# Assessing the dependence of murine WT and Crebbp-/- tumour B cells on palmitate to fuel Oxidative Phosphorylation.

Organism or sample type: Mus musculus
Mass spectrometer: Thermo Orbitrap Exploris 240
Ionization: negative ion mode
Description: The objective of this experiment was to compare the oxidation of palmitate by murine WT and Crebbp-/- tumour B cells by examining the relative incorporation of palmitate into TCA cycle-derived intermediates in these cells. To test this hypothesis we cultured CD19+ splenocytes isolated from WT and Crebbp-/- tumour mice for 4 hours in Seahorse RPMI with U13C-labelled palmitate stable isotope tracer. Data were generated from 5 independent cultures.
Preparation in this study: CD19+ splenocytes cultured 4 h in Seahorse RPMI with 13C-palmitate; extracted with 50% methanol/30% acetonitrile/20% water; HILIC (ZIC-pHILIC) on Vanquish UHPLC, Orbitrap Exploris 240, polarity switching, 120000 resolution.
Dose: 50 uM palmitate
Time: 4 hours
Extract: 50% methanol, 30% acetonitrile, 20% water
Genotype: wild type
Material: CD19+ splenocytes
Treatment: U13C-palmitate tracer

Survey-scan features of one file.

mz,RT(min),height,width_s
780.762,15.17,3.1e5,12
335.398,15.17,3.0e5,9
822.752,15.17,3.0e5,6
303.909,15.17,2.9e5,5
482.871,15.17,2.9e5,11
256.927,15.17,2.9e5,10
82.975,15.17,2.9e5,13
226.929,15.17,2.7e5,10
100.218,15.17,2.7e5,11
823.410,15.17,2.6e5,7
387.878,15.17,2.5e5,11
83.724,15.17,2.5e5,5
187.955,15.17,2.5e5,11
838.391,15.17,2.4e5,13
286.891,15.17,2.4e5,11
282.940,15.17,2.3e5,8
738.112,15.17,2.3e5,12
683.774,15.17,2.2e5,14
408.883,15.17,2.2e5,10
246.898,15.17,2.2e5,9
73.976,15.17,1.9e5,10
227.948,15.17,1.9e5,11
810.070,15.17,1.9e5,18
527.330,15.17,1.8e5,11
71.011,15.17,1.8e5,23
253.927,15.17,1.8e5,12
790.072,15.17,1.7e5,15
352.862,15.17,1.7e5,12
73.726,15.17,1.7e5,12
205.966,15.17,1.6e5,6
825.393,15.17,1.6e5,17
266.929,15.17,1.6e5,19
70.311,15.17,1.5e5,11
399.884,15.17,1.4e5,14
622.316,15.17,1.4e5,8
586.817,15.17,1.4e5,11
326.930,15.17,1.3e5,11
372.893,15.17,1.3e5,17
468.855,15.17,1.2e5,11
750.263,15.17,1.2e5,10
290.029,15.17,1.2e5,10
244.963,15.17,1.2e5,13
220.966,15.17,1.1e5,13
402.881,15.17,1.1e5,13
82.085,15.17,1.0e5,11
323.905,15.17,9.8e4,8
74.991,15.17,8.9e4,8
745.435,15.17,8.5e4,11
789.404,15.19,6.5e5,14
242.948,15.19,6.1e5,13
560.316,15.19,5.7e5,10
686.276,15.19,4.6e5,12
716.788,15.19,4.1e5,12
866.716,15.19,3.9e5,14
817.398,15.19,3.7e5,8
190.955,15.19,3.4e5,12
186.972,15.19,2.6e5,14
420.864,15.19,2.6e5,11
708.272,15.19,2.5e5,4
359.891,15.19,2.5e5,8
774.749,15.19,2.4e5,8
208.954,15.19,2.3e5,10
79.863,15.19,2.2e5,10
354.892,15.19,2.0e5,13
692.782,15.19,1.9e5,8
362.891,15.19,1.9e5,7
81.015,15.19,1.7e5,6
767.749,15.19,1.7e5,18
392.855,15.19,1.6e5,11
71.014,15.19,1.4e5,83
91.971,15.19,1.2e5,9
124.040,15.19,1.2e5,261
348.912,15.19,1.1e5,11
402.884,15.19,1.1e5,9
78.229,15.19,9.3e4,13
643.797,15.20,7.0e5,10
724.773,15.20,5.0e5,6
356.904,15.20,4.8e5,12
228.938,15.20,4.8e5,14
758.779,15.20,4.3e5,6
526.841,15.20,4.1e5,8
579.824,15.20,4.0e5,9
694.807,15.20,3.7e5,6
689.452,15.20,3.5e5,10
895.368,15.20,3.5e5,8
769.770,15.20,3.3e5,13
580.312,15.20,3.3e5,11
115.001,15.20,3.2e5,17
873.377,15.20,3.2e5,21
400.882,15.20,3.1e5,10
454.352,15.20,2.9e5,6
825.060,15.20,2.8e5,18
754.750,15.20,2.6e5,7
864.717,15.20,2.6e5,11
296.919,15.20,2.3e5,14
747.788,15.20,2.3e5,10
717.446,15.20,2.1e5,14
162.999,15.20,1.9e5,12
400.845,15.20,1.9e5,12
736.797,15.20,1.6e5,9
653.794,15.20,1.5e5,12
725.107,15.20,1.5e5,9
522.863,15.20,1.4e5,10
264.908,15.20,1.2e5,17
710.119,15.20,1.1e5,16
760.752,15.22,7.4e5,12
613.298,15.22,6.2e5,10
860.047,15.22,5.9e5,22
162.964,15.22,4.4e5,12
655.289,15.22,4.4e5,8
389.877,15.22,4.2e5,12
739.258,15.22,3.9e5,9
185.971,15.22,3.8e5,15
648.118,15.22,3.0e5,6
897.702,15.22,2.9e5,10
833.744,15.22,2.7e5,9
719.095,15.22,2.7e5,8
495.841,15.22,2.3e5,8
602.307,15.22,1.7e5,4
789.780,15.22,1.7e5,9
347.871,15.22,1.6e5,10
165.973,15.22,1.6e5,11
277.925,15.22,1.4e5,9
864.743,15.22,1.3e5,5
269.959,15.22,1.2e5,12
228.979,15.22,1.2e5,12
352.946,15.22,1.2e5,10
844.076,15.22,1.1e5,13
436.845,15.22,1.1e5,7
760.429,15.22,1.1e5,7
162.989,15.22,9.0e4,7
86.972,15.22,8.5e4,11
759.757,15.22,8.5e4,6
313.918,15.23,6.6e5,13
334.910,15.23,3.8e5,7
632.806,15.23,3.4e5,11
228.942,15.23,2.6e5,9
315.902,15.23,1.9e5,12
852.718,15.23,1.9e5,26
886.726,15.23,1.9e5,6
164.978,15.23,1.8e5,15
145.979,15.23,1.8e5,10
454.876,15.23,1.7e5,11
811.761,15.23,1.3e5,18
158.944,15.23,1.1e5,10
94.030,15.23,7.4e4,41
789.738,15.25,2.3e5,15
705.797,15.25,2.2e5,12
845.223,15.25,1.8e5,12
878.209,15.25,1.7e5,17
473.859,15.25,1.6e5,11
74.962,15.25,1.1e5,9
773.433,15.25,9.3e4,4
141.017,15.25,7.7e4,8
87.020,15.25,6.0e4,24
710.111,15.27,1.4e5,6
379.889,15.27,6.7e4,4
704.107,15.28,2.6e5,5
262.907,15.28,1.3e5,13
222.915,15.28,1.1e5,12
505.834,15.28,7.5e4,6
130.087,15.28,6.9e4,50
111.020,15.28,6.4e4,45
702.791,15.30,8.6e4,5
438.865,15.30,6.5e4,6
91.022,15.31,5.8e5,63
165.058,15.31,8.9e4,91
803.403,15.31,7.8e4,6
332.901,15.31,7.7e4,6
745.432,15.31,7.6e4,4
697.106,15.31,6.1e4,6
142.051,15.31,6.0e4,23
754.751,15.33,1.2e5,6
100.988,15.33,1.0e5,7
134.986,15.33,6.1e4,8
97.030,15.33,5.6e4,110
102.020,15.33,4.5e4,10
73.030,15.34,5.0e5,129
186.104,15.34,1.0e5,98
860.715,15.34,7.6e4,5
200.119,15.34,7.3e4,73
556.806,15.34,6.4e4,6
81.015,15.34,3.6e4,6
91.040,15.36,1.5e5,263
865.372,15.36,1.3e5,4
688.764,15.36,1.2e5,6
810.731,15.36,7.8e4,9
217.066,15.36,5.4e4,32
853.707,15.36,4.9e4,6
92.035,15.36,3.4e4,245
794.729,15.37,1.3e5,6
724.085,15.37,1.3e5,4
759.407,15.37,1.0e5,5
843.381,15.37,1.0e5,6
885.694,15.37,8.6e4,4
822.722,15.37,7.7e4,5
737.416,15.37,7.6e4,5
780.232,15.37,6.5e4,5
629.800,15.37,5.6e4,5
283.032,15.37,4.2e4,27
